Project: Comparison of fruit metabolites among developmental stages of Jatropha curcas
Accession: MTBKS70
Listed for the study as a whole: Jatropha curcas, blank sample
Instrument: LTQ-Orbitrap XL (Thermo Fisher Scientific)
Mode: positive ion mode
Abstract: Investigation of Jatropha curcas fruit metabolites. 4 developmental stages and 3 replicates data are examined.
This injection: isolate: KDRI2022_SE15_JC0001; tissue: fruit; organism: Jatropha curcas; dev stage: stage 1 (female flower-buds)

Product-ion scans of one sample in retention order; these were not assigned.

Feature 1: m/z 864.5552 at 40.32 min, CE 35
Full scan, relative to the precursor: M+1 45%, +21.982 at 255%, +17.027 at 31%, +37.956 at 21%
strong (>30%): 847.439 846.395
medium (5-30%): 836.310 751.427
weak (<5%): 819.346 733.382

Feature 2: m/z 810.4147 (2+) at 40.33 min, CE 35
strong (>30%): 801.875 736.613 680.452 679.833
medium (5-30%): 1222.450 1221.499 1165.521 1164.443 1065.493 802.626 788.146 737.465 722.626 666.092
weak (<5%): 1066.567 994.380 793.701 727.706

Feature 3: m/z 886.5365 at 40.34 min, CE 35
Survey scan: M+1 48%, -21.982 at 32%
strong (>30%): 869.540 868.475 859.528 858.593 857.774 856.607
medium (5-30%): 860.612 841.538 840.537 829.589 828.550 745.466
weak (<5%): 870.554 842.530 801.575 773.475 772.487 746.525

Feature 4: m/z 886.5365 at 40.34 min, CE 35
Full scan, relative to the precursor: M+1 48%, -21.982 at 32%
strong (>30%): 869.536 868.473 859.559 858.530 857.655 856.576
medium (5-30%): 870.505 860.572 842.529 841.451 840.541 828.518 745.482
weak (<5%): 839.847 829.575 801.568 772.704

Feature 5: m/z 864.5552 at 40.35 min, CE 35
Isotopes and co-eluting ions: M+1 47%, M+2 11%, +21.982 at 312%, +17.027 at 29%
strong (>30%): 847.513 846.393
medium (5-30%): 836.401 751.375
weak (<5%): 819.386 733.393

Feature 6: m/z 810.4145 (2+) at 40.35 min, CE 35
strong (>30%): 1164.414 802.093 736.997 736.341 680.093
medium (5-30%): 1222.528 1221.586 1165.525 1066.482 1065.489 994.393 801.430 793.484 788.552 787.899 727.817 723.175 722.369 666.508 665.850
weak (<5%): 995.328 538.211 456.132 308.195

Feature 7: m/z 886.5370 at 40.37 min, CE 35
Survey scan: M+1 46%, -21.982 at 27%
strong (>30%): 869.542 868.551 859.513 858.559 857.587 856.528
medium (5-30%): 870.477 860.483 841.573 840.598 828.510
weak (<5%): 842.611 839.913 829.584 801.584 773.489 745.702

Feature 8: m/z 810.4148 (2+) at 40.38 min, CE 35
strong (>30%): 736.572 680.112
medium (5-30%): 1222.561 1221.511 1165.533 1164.451 1065.404 802.010 793.019 788.138 737.535 722.642 681.112 666.078
weak (<5%): 1166.524 1066.446 994.474 793.800 789.093 727.598 666.985

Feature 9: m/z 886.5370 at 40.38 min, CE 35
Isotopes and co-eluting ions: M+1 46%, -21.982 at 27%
strong (>30%): 869.527 868.512 859.543 858.580 857.623 856.524
medium (5-30%): 870.521 860.547 842.522 841.520 840.428 828.620 745.417
weak (<5%): 829.534 802.507 801.564 773.505

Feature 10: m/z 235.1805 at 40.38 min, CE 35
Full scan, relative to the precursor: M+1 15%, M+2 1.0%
strong (>30%): 166.093 87.084 86.023
medium (5-30%): 151.124

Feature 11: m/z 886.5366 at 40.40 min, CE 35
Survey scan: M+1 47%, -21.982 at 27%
strong (>30%): 869.516 868.501 859.565 858.524 857.582 856.567
medium (5-30%): 870.521 860.562 841.527 840.456 828.562 745.496
weak (<5%): 842.559 838.573 829.591 801.360 773.475 772.518

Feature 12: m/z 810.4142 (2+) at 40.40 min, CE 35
strong (>30%): 737.041 736.419 680.046
medium (5-30%): 1222.554 1221.456 1166.495 1165.467 1164.460 1066.482 1065.519 994.380 801.793 793.576 788.520 787.786 738.027 728.151 723.078 722.363 681.026 666.047
weak (<5%): 995.403 792.683 667.037 626.465 555.213 456.231 308.136

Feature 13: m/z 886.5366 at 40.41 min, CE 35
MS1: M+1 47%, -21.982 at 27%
strong (>30%): 869.563 868.558 859.549 858.581 857.563 856.533
medium (5-30%): 870.518 860.529 842.558 841.610 840.603 829.571 828.517 773.559 745.598
weak (<5%): 839.955 838.499 801.510 746.506

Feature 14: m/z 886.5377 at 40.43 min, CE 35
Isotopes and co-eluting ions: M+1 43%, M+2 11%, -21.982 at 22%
strong (>30%): 868.524 859.548 858.539 857.566 856.537
medium (5-30%): 870.509 869.546 860.573 841.534 840.556 829.637 828.516 801.526 745.532
weak (<5%): 842.539 838.465 773.518 772.643 746.517

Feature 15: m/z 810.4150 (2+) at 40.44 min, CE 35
strong (>30%): 802.069 736.801 680.538
medium (5-30%): 1222.478 1221.475 1165.540 1164.484 1066.440 1065.441 788.240 722.775 679.846 666.514 665.855
weak (<5%): 1166.530 994.352 802.995 794.223 793.435

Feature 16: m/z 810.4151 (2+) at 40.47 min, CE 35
strong (>30%): 1164.432 737.068 736.360 680.107
medium (5-30%): 1222.577 1221.486 1166.521 1165.535 1066.430 1065.358 994.438 801.718 794.162 793.411 792.792 788.538 787.844 737.977 728.532 722.687 681.159 666.144 308.184
weak (<5%): 995.431 727.701 723.537 667.106 456.168

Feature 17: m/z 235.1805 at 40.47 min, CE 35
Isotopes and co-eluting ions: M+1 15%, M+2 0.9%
strong (>30%): 86.030
medium (5-30%): 166.094 87.079

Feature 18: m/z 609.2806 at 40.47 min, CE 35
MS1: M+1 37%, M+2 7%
strong (>30%): 578.264 449.197 448.230 398.230 397.235
medium (5-30%): 592.269 437.187 436.204 369.189 368.212 366.344 365.222 236.094 196.159 195.102
weak (<5%): 593.277 577.256 237.232

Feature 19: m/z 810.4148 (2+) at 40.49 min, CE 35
strong (>30%): 736.610 680.045
medium (5-30%): 1222.590 1221.571 1166.531 1165.467 1164.480 1065.405 801.745 793.953 787.978 737.597 722.666 681.117 666.519 665.820
weak (<5%): 1066.430 994.408 802.497 793.202 789.159 727.640 308.141

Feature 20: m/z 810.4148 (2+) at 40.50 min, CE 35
strong (>30%): 802.480 736.720 680.204
medium (5-30%): 1222.538 1221.487 1166.519 1165.472 1164.406 1066.478 1065.380 801.795 788.960 788.188 737.542 722.822 681.002 666.235
weak (<5%): 994.451 794.045 793.257 679.595

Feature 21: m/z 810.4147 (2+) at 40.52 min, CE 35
strong (>30%): 1164.502 737.064 736.339 679.808
medium (5-30%): 1222.571 1221.492 1166.537 1165.498 1066.493 1065.584 994.432 802.586 801.774 793.828 793.099 788.651 787.782 737.971 727.617 723.073 722.373 681.035 680.421 667.017 666.111
weak (<5%): 1223.523 750.320 308.142

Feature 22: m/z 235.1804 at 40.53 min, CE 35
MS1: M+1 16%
strong (>30%): 86.047
medium (5-30%): 166.069 87.117

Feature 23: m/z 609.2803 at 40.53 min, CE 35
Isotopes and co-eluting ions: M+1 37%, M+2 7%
strong (>30%): 578.287 449.193 448.245 398.284 397.225
medium (5-30%): 577.383 437.270 436.230 369.311 368.254 366.238 365.205 236.181 196.119 195.065
weak (<5%): 593.343 592.261 435.353 237.186

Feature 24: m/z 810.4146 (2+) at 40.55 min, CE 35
strong (>30%): 1164.469 737.082 736.344 680.060
medium (5-30%): 1222.534 1221.471 1166.486 1165.496 1066.427 1065.405 994.417 801.758 793.579 788.626 787.794 738.185 723.658 722.970 722.345 681.010 666.088 308.176
weak (<5%): 1223.507 802.484 794.505 728.497 667.122 538.280

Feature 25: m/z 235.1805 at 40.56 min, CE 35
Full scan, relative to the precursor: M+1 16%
strong (>30%): 86.058
medium (5-30%): 166.094 87.065

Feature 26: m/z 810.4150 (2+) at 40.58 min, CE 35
strong (>30%): 737.063 736.282 680.534 679.755
medium (5-30%): 1222.519 1221.442 1166.568 1165.461 1164.488 1066.458 1065.386 994.337 801.697 793.184 788.631 787.835 727.754 723.100 722.297 681.445 666.217
weak (<5%): 1358.617 995.273 802.516 794.018 456.185 308.247

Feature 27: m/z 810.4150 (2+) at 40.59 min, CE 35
strong (>30%): 802.403 736.806 680.190
medium (5-30%): 1222.589 1221.648 1166.423 1165.518 1164.477 1066.499 1065.484 801.747 793.873 788.285 737.566 722.805 681.076 666.189
weak (<5%): 1223.580 1067.415 995.436 788.904 728.099 723.570 666.957

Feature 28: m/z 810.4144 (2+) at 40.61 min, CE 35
strong (>30%): 736.564 680.489
medium (5-30%): 1222.553 1221.468 1165.409 1164.477 1065.388 801.726 793.286 788.036 737.502 722.572 679.838 666.082
weak (<5%): 1166.491 1066.422 994.365 794.003 789.056 727.710 681.465

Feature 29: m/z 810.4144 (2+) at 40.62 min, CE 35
strong (>30%): 802.480 736.781 680.603
medium (5-30%): 1222.553 1221.502 1166.508 1165.511 1164.484 1066.506 1065.405 801.864 794.084 789.094 788.352 737.564 722.851 679.892 666.478
weak (<5%): 1223.501 995.464 793.266 728.049 723.676 665.797

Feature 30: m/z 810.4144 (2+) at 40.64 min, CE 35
strong (>30%): 737.073 736.355 680.426 679.791
medium (5-30%): 1222.558 1221.506 1166.590 1165.531 1164.472 1066.410 1065.417 994.422 801.780 794.080 793.129 788.539 787.766 738.042 728.004 723.507 722.598 681.067 666.673 665.840
weak (<5%): 1223.548 995.324 802.580 308.271
